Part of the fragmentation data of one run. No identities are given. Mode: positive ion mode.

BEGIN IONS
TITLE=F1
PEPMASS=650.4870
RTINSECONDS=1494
241.214 100
END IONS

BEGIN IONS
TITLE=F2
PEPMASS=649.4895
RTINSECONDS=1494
231.210 100
589.481 97
589.430 90
314.295 87
520.412 87
END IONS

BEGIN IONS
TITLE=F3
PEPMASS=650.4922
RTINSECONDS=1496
650.501 100
613.478 8
END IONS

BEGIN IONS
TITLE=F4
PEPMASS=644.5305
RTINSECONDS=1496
313.272 100
549.483 91
550.483 35
314.274 23
311.257 20
312.257 7
609.516 7
237.213 5
355.341 4
548.450 4
219.202 3
515.208 3
315.286 3
549.704 3
END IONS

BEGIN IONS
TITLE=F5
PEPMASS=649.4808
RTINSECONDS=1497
589.445 100
END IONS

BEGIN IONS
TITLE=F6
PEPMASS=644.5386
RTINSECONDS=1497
313.272 100
549.489 88
550.480 54
314.273 33
311.255 23
312.299 8
312.254 7
609.516 6
610.492 6
355.283 6
237.222 5
121.110 5
551.488 5
238.228 4
185.142 4
331.282 4
239.232 4
371.275 4
105.060 4
END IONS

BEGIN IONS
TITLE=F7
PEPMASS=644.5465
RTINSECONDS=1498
313.273 100
549.485 91
311.252 39
550.478 28
314.275 19
550.545 16
609.502 11
312.265 10
551.498 8
331.288 6
315.274 5
549.710 5
121.103 4
END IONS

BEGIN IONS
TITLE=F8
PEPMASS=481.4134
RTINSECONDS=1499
135.116 100
136.117 16
79.058 11
107.086 7
93.070 6
153.127 6
137.121 5
109.058 5
105.074 4
139.121 4
END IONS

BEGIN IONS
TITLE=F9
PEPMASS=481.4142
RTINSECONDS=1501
135.116 100
107.086 19
136.120 12
93.071 10
79.056 6
153.123 5
END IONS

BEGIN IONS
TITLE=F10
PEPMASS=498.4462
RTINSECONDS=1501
135.116 100
107.085 70
93.069 32
153.127 19
109.099 13
136.119 11
95.084 8
97.063 7
81.070 6
311.281 6
85.102 5
108.089 4
141.136 4
137.144 4
94.071 4
79.053 4
END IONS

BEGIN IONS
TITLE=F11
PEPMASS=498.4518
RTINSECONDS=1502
135.116 100
107.085 43
153.124 24
93.070 20
95.083 12
109.098 11
136.121 8
79.054 6
81.068 5
97.062 5
69.067 4
171.136 4
293.316 4
153.164 4
294.338 4
END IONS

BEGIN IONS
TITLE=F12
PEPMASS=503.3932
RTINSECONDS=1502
351.279 100
352.291 19
460.372 13
107.101 11
END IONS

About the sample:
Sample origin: Eremophila glabra
Acquired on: micrOTOF-Q II
Phylogenetic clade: h14
Material: leaf extract
Setting: eremean
Study: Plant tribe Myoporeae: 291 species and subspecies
